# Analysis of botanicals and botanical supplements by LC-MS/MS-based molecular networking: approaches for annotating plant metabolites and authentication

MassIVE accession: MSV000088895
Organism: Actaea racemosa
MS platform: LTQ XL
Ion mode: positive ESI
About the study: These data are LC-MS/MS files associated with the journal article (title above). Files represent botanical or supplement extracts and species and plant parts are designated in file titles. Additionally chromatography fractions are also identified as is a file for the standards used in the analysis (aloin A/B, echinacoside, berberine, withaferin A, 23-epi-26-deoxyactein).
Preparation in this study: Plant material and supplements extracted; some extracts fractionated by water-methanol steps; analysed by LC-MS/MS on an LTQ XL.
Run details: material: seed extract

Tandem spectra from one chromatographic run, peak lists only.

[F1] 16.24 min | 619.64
311.42 30
335.35 22
353.36 80
361.53 28
367.41 33
379.43 133
381.58 23
385.39 58
397.45 301
415.42 34
433.49 83
451.46 235
469.52 235
487.47 69
529.50 620
547.50 73
583.56 72
601.55 999

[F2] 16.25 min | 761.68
525.63 67
543.50 107
629.50 31
643.48 32
657.55 73
675.64 31
683.64 25
699.57 78
701.65 501
703.63 999
715.54 21
717.53 574
743.57 376

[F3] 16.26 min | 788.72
244.21 63
262.25 34
286.25 28
300.31 26
431.46 31
449.47 68
453.40 21
467.47 44
510.54 25
552.64 22
570.53 31
609.55 47
627.75 52
684.75 76
685.71 213
700.77 21
702.61 23
703.74 44
704.73 36
710.56 80
726.61 22
728.62 325
744.58 335
745.67 21
752.59 41
770.68 999
771.71 49

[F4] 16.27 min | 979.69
305.23 30
365.32 90
407.23 421
437.36 319
467.37 536
509.46 56
527.36 999
528.34 44
817.72 722
818.76 79
893.81 59
909.70 184
910.73 25
921.65 71
949.67 34
951.76 33
961.72 29
979.69 336

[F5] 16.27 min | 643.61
309.43 26
325.33 27
335.38 27
345.42 26
349.48 22
359.44 24
361.42 26
363.52 25
375.48 26
377.36 32
379.49 44
389.38 45
391.48 29
397.48 104
415.38 176
433.41 468
451.49 695
475.50 64
493.44 217
511.39 250
529.50 80
547.47 30
565.60 347
573.48 23
583.51 999
584.55 83
599.67 28
625.52 330

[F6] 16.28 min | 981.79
365.18 80
366.32 44
407.28 293
408.34 202
409.28 122
437.27 206
438.28 138
439.33 98
467.33 342
468.32 256
469.34 174
509.48 34
527.36 555
528.39 491
529.38 380
817.86 81
818.86 225
819.70 699
820.74 88
895.76 65
909.69 999
910.75 124
911.72 191
923.70 77
951.75 36
953.87 44
963.73 351
981.67 570

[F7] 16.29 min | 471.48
201.03 53
211.36 49
227.29 114
239.22 57
253.18 37
281.50 61
285.26 50
317.17 167
335.41 42
339.34 156
341.22 61
350.56 44
369.37 46
377.42 38
381.24 41
383.34 86
390.66 76
397.35 53
404.93 68
409.38 79
411.52 43
412.49 38
413.65 195
435.60 216
440.93 154
449.01 119
453.43 999
462.43 70

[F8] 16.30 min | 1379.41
639.74 100
662.56 158
691.66 172
704.23 159
728.79 130
743.39 251
788.38 117
832.67 121
906.90 138
979.66 999
980.90 634
981.76 145
983.92 83
1012.05 102
1012.69 108
1017.58 95
1198.79 96
1249.62 258
1284.61 236
1290.94 153
1301.79 150
1302.66 229
1319.51 104
1320.63 89
1334.38 230
1335.05 383
1342.87 127
1361.09 315

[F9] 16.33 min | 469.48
185.21 59
195.18 57
209.17 50
224.98 60
238.36 99
249.27 51
251.25 65
255.44 110
267.16 48
276.49 58
277.31 84
285.38 95
291.16 67
307.18 47
317.47 60
335.36 56
363.34 102
366.15 48
379.52 249
381.50 50
391.41 86
395.36 51
396.50 64
412.21 75
415.41 101
425.37 49
433.48 460
451.58 999

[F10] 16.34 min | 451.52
142.98 41
213.23 56
223.26 49
251.11 59
265.37 48
269.23 109
279.32 67
281.27 49
283.29 42
293.32 87
317.38 72
331.25 64
335.35 240
337.38 54
351.44 45
353.30 64
361.40 52
363.41 107
379.36 139
391.44 43
393.46 81
405.52 83
407.42 62
415.43 187
419.35 49
421.17 65
423.49 86
433.46 999

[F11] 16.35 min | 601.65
209.16 57
251.17 111
269.33 126
277.32 53
287.25 75
293.28 69
311.38 64
317.40 65
335.34 94
343.41 65
345.30 82
353.48 60
361.39 138
363.44 174
379.43 120
381.49 182
387.52 53
397.36 125
399.38 74
405.50 66
415.53 196
423.50 74
433.45 719
435.45 72
451.48 999
469.55 849
565.61 119
583.60 462

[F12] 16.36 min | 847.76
543.56 21
551.65 70
569.60 66
611.52 42
629.69 79
667.67 21
683.65 186
685.54 23
701.78 39
727.64 34
743.70 999
761.82 31
769.64 41
785.52 32
787.58 979
803.59 986
829.61 339

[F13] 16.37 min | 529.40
201.18 159
269.22 147
277.21 98
309.40 91
335.38 131
343.52 107
349.50 352
351.58 103
353.49 197
361.24 178
367.37 183
379.55 573
397.46 999
409.14 91
411.53 121
423.62 143
437.63 125
448.35 141
451.41 464
458.73 115
469.49 357
483.69 97
485.51 97
493.47 153
497.53 189
499.55 970
511.59 795
529.67 236

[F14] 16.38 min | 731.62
381.53 56
399.37 97
417.50 265
435.44 461
453.44 443
495.47 36
513.59 98
569.46 107
599.57 55
615.52 62
616.96 24
617.63 162
627.61 57
633.57 43
653.50 704
669.72 23
671.60 999
673.56 38
687.70 147
713.53 441

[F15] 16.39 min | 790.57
535.63 44
536.64 40
553.64 36
554.66 29
571.72 33
572.65 24
667.68 88
668.69 93
685.68 55
686.79 52
711.73 43
712.67 65
727.68 198
728.69 241
729.71 35
730.67 40
745.74 346
746.69 388
771.75 948
772.60 999

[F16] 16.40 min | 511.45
209.14 22
215.27 24
227.25 24
251.23 23
253.23 44
266.90 29
277.18 51
303.30 24
305.48 34
319.47 76
335.36 38
337.70 32
355.58 27
359.41 37
361.41 108
377.57 20
379.45 72
381.35 48
415.53 80
421.52 23
423.45 27
433.51 252
441.39 158
447.31 50
451.59 999
469.46 41
475.50 36
493.58 201

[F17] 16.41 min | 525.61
345.37 33
363.39 107
495.50 999
496.61 80
507.44 70
525.50 111

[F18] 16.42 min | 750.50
262.22 28
379.47 28
380.90 29
417.88 55
435.47 77
436.46 58
453.52 162
454.33 86
471.39 27
588.50 39
618.54 57
646.67 237
653.50 28
654.67 47
672.47 184
681.79 56
688.68 23
690.53 312
692.51 44
706.49 102
714.59 39
718.53 29
732.55 999

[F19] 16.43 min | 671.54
201.05 118
219.02 87
233.21 25
247.29 31
253.29 71
319.40 26
347.40 41
365.36 66
399.50 33
407.56 43
417.54 76
435.43 999
453.43 660
477.47 38
495.63 27
509.65 41
513.47 46
531.48 49
539.51 31
549.53 69
563.49 230
567.53 61
581.55 110
613.56 31
627.58 354
635.66 28
653.47 262
671.60 28

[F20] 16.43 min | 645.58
201.18 47
253.32 27
307.30 25
361.42 24
363.50 58
365.30 25
379.29 40
381.46 92
393.63 27
397.48 33
399.35 308
413.34 38
417.42 286
425.36 72
435.42 775
453.48 999
477.33 31
495.56 179
513.59 169
529.41 28
531.48 131
549.47 40
567.50 700
585.52 793
587.49 33
601.68 58
615.67 23
627.62 277

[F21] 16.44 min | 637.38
287.39 22
379.34 57
397.41 103
415.53 79
433.52 69
451.58 99
469.47 135
529.53 30
547.45 142
565.62 22
601.38 107
605.48 26
619.53 999

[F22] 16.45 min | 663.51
253.26 73
269.30 50
271.29 58
281.20 30
287.42 26
289.30 55
311.34 30
329.39 22
363.48 26
375.34 20
379.35 41
381.59 47
399.43 65
403.47 42
417.43 314
435.40 562
453.42 394
471.53 28
495.60 23
513.53 30
531.59 56
548.73 23
549.58 230
567.50 303
585.41 999
603.43 999
645.42 269

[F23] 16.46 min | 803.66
347.20 39
507.34 22
567.57 112
585.58 168
641.50 46
655.56 34
667.57 142
681.57 56
699.56 285
715.59 71
717.74 71
725.62 26
741.60 169
743.64 92
759.64 999
785.55 400
787.61 20

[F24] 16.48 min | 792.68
262.06 46
435.57 92
453.43 36
495.48 115
513.36 53
612.63 44
630.72 26
670.56 21
688.65 20
714.63 24
730.64 112
732.62 29
734.55 22
747.87 34
748.65 160
756.65 107
773.98 160
774.64 999

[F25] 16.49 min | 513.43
253.16 74
256.19 58
290.43 132
293.33 123
297.20 46
304.41 59
325.30 67
339.36 146
343.33 83
349.43 47
351.54 107
353.44 175
363.43 117
367.18 143
377.51 62
381.52 123
399.54 56
407.49 68
411.60 45
417.40 50
423.39 65
425.46 52
435.51 999
443.45 48
453.39 673
469.30 93
495.45 688
496.90 55

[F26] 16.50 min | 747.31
433.50 49
492.36 54
509.56 47
510.53 72
511.57 53
528.51 125
529.64 190
615.64 51
625.49 48
629.46 52
642.53 92
643.56 86
668.41 78
669.65 109
684.57 112
685.61 150
686.66 331
687.56 315
689.57 240
701.69 99
702.63 893
703.68 833
704.69 41
710.62 75
711.70 89
715.67 43
728.64 691
729.57 999

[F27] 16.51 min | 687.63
218.99 70
317.22 63
335.25 58
363.40 54
379.45 48
393.51 60
397.43 61
433.52 396
435.58 66
451.45 587
469.45 358
505.48 60
523.57 67
525.44 75
571.51 55
611.65 60
625.54 55
627.64 165
629.56 113
639.33 81
643.52 450
654.56 127
655.57 92
657.56 322
669.53 999
670.47 59
672.64 376
673.63 50

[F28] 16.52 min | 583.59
221.40 55
247.47 34
261.34 35
291.25 36
319.42 32
335.30 29
337.23 40
359.37 49
361.47 42
377.50 45
387.42 46
405.43 52
415.48 201
423.48 69
425.22 36
433.39 999
449.56 60
450.70 185
451.56 610
505.45 39
511.47 36
513.04 26
513.66 39
523.55 117
525.65 41
547.54 51
555.64 124
565.57 261

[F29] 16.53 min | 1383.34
483.63 203
542.65 222
625.00 171
689.22 197
702.66 297
718.82 219
810.79 123
836.65 251
889.74 230
937.72 100
945.89 999
990.87 294
1018.10 202
1035.77 160
1071.60 204
1096.86 442
1097.84 322
1147.17 109
1202.76 268
1215.95 181
1220.69 191
1236.04 148
1278.40 122
1287.25 259
1322.88 239
1339.26 614
1365.01 698
1365.98 341

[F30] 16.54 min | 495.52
171.01 22
177.06 44
179.10 20
199.28 32
215.23 21
239.33 26
293.25 33
307.37 30
309.54 37
319.22 37
321.42 48
325.42 30
335.44 21
337.33 38
345.44 63
351.42 47
361.44 49
363.56 82
381.50 130
399.49 84
405.62 22
407.58 23
417.39 487
435.40 999
437.48 43
450.87 21
453.57 65
477.52 265

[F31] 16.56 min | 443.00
207.11 54
229.17 23
277.05 65
284.45 54
293.57 91
296.33 242
303.10 29
354.34 24
355.75 109
356.42 49
357.32 21
368.78 999
370.00 350
387.04 142
387.86 55
398.63 179
399.57 127
405.75 21
415.96 22
421.22 44
424.41 63
425.41 29
443.16 175

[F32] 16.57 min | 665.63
253.23 72
255.07 45
290.35 50
381.18 51
401.37 48
417.54 150
418.51 57
419.50 152
435.46 77
436.44 156
437.49 387
453.64 106
454.61 82
455.56 385
485.60 73
533.53 49
550.49 90
551.43 210
567.72 70
569.45 262
585.41 82
586.87 292
587.56 816
603.45 92
604.84 165
605.61 999
633.57 49
647.58 468

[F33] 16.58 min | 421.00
199.20 60
225.32 58
237.33 66
301.33 57
311.51 92
322.46 70
339.48 105
342.92 63
347.37 61
348.73 66
361.36 77
362.46 73
363.41 157
369.03 193
369.77 69
377.39 326
378.15 329
382.13 72
387.41 62
390.72 999
391.48 435
392.90 77
398.63 608
399.49 179
402.55 83
403.51 375
406.40 70
412.02 634

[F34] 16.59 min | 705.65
572.55 22
573.53 67
587.60 54
627.53 115
643.65 57
644.77 143
645.58 999
687.54 111

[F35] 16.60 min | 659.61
431.43 29
449.52 28
467.69 21
491.46 32
493.60 32
509.62 52
527.63 60
543.44 127
599.51 76
600.66 45
601.53 56
615.64 26
623.61 118
629.51 47
641.57 999
642.66 34
644.65 36
659.63 103

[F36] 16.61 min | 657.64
391.41 52
409.29 54
411.59 33
447.49 34
493.49 92
507.47 391
508.61 61
523.46 64
525.56 345
526.56 44
541.47 999
542.42 169
567.50 71
569.60 56
579.51 34
583.62 34
585.41 44
597.55 52
599.61 263
609.62 44
613.62 34
627.51 279
628.64 41
639.56 809
640.63 42
642.53 886
643.57 129
657.62 165

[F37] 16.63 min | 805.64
551.68 22
568.64 30
569.54 68
585.66 32
586.61 61
587.60 101
625.51 24
643.57 30
683.58 35
685.62 23
689.53 26
701.64 112
719.76 29
725.64 43
743.57 481
744.75 30
745.65 61
747.67 23
761.53 999
769.75 56
786.84 136
787.65 774

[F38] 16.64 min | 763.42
449.54 38
454.69 46
509.61 51
526.59 41
527.66 51
544.68 61
545.59 84
569.61 45
623.63 43
641.66 108
645.58 36
659.75 97
683.56 140
687.56 38
701.04 80
701.76 568
702.69 413
703.63 589
704.64 308
705.64 206
717.60 130
718.64 263
719.62 773
726.96 52
727.59 206
731.56 50
744.76 587
745.62 999

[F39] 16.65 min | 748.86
416.56 78
433.51 91
434.51 158
452.32 163
493.71 37
494.49 79
512.40 133
529.75 91
530.62 203
626.70 54
634.60 75
644.67 103
662.62 45
670.46 170
671.72 41
686.55 215
687.83 182
688.62 999
689.56 86
690.53 50
691.57 78
704.57 840
705.78 102
712.60 83
716.60 45
717.69 96
730.64 774
731.65 231

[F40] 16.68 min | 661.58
257.21 33
275.28 36
335.40 32
359.45 36
377.41 64
379.37 69
381.51 41
395.52 59
397.38 71
405.52 48
415.46 271
433.41 601
451.01 53
451.62 670
469.50 147
475.46 67
493.48 225
511.42 564
529.61 272
547.38 124
565.60 67
583.44 403
601.50 999
602.43 40
607.54 173
625.62 80
642.79 106
643.56 313

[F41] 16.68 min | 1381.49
623.86 28
641.89 136
642.59 46
701.62 999
702.71 920
725.31 40
851.54 32
904.61 22
1014.96 27
1038.45 29
1140.03 57
1155.27 21
1158.63 32
1202.05 27
1218.78 96
1247.80 36
1275.75 22
1321.18 49
1321.95 24
1337.12 44
1337.84 26
1344.89 25
1362.73 182

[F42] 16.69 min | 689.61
200.92 34
219.02 37
373.39 39
381.56 66
383.49 31
399.40 99
417.63 51
435.54 126
453.59 304
471.55 68
509.58 71
527.59 152
557.55 41
617.51 114
627.97 37
629.61 57
631.52 178
641.34 43
645.48 230
646.52 30
653.96 56
657.65 167
659.59 83
661.54 40
671.65 999
672.68 124
674.58 91
689.55 44

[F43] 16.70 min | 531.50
187.22 49
198.04 37
243.20 34
289.47 74
309.42 37
322.29 32
335.45 32
361.47 42
377.22 76
379.38 67
381.33 65
384.84 37
390.44 33
399.38 94
404.96 103
417.63 143
431.58 72
435.19 255
453.34 345
456.47 70
470.63 41
471.48 427
472.70 52
488.83 47
495.50 32
501.50 393
502.13 226
513.40 999

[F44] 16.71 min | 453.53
144.83 38
183.08 48
186.97 36
213.22 46
225.26 55
227.27 30
251.37 35
289.37 31
305.28 44
311.21 35
337.56 49
347.38 35
351.32 52
355.35 31
356.78 27
363.20 102
365.50 54
381.54 98
383.49 52
407.42 64
409.49 38
411.65 28
417.41 229
425.28 65
431.81 43
435.43 999
436.09 34
453.45 37

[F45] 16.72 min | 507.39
184.91 35
201.10 22
203.02 303
286.59 41
309.35 12
321.49 11
327.38 49
345.45 371
365.30 16
367.43 15
374.53 16
379.49 12
387.42 187
407.44 13
417.40 70
429.45 26
433.82 12
437.38 15
438.57 16
439.51 251
447.40 42
452.40 13
470.23 45
476.58 122
489.40 534
507.58 999

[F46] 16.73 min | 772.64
244.16 113
262.21 138
361.44 37
379.45 39
397.49 27
415.50 43
427.46 41
433.50 139
451.45 98
475.56 23
493.46 88
511.49 69
536.59 26
553.55 21
622.65 46
640.55 99
658.53 58
667.57 97
668.67 158
676.62 93
685.74 31
694.63 356
704.59 22
712.57 659
727.83 216
728.66 346
736.74 43
754.64 999

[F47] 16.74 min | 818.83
304.35 43
435.44 33
453.48 37
570.74 51
656.64 54
684.76 39
686.59 33
701.70 75
702.65 68
703.65 33
704.67 34
714.64 84
715.69 65
732.64 37
740.72 225
741.88 35
756.62 61
757.82 104
758.68 555
759.70 137
761.66 91
774.63 368
775.71 248
782.77 40
786.65 82
789.52 69
800.70 999
801.63 196

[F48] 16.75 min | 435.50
171.19 85
177.07 77
187.21 86
201.21 117
213.21 88
239.33 90
241.15 79
253.24 153
269.33 114
271.22 80
291.38 80
293.42 97
309.53 91
311.42 83
319.52 112
327.20 98
339.23 77
349.44 118
351.31 84
361.46 111
363.21 171
365.36 277
375.47 111
379.47 200
393.32 84
407.47 101
417.45 999
435.39 174

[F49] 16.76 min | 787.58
509.61 77
569.52 258
665.70 44
683.65 164
701.70 34
725.69 39
727.75 62
743.58 999
769.62 40

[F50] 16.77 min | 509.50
202.96 148
225.14 80
253.44 141
255.18 144
265.38 58
274.41 71
279.50 58
305.33 95
307.64 80
345.27 119
347.18 172
349.32 89
377.50 63
389.52 119
403.13 64
419.46 82
426.39 58
431.20 348
435.91 67
440.43 226
441.87 181
449.61 356
451.35 162
467.64 234
473.48 87
491.54 830
493.38 137
509.55 999

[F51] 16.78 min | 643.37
257.14 23
335.38 25
359.44 42
377.51 56
397.50 57
415.45 153
433.55 339
451.45 361
475.57 180
493.35 215
511.50 57
529.54 37
565.52 201
571.49 85
583.48 999
584.63 21
613.63 93
625.50 961
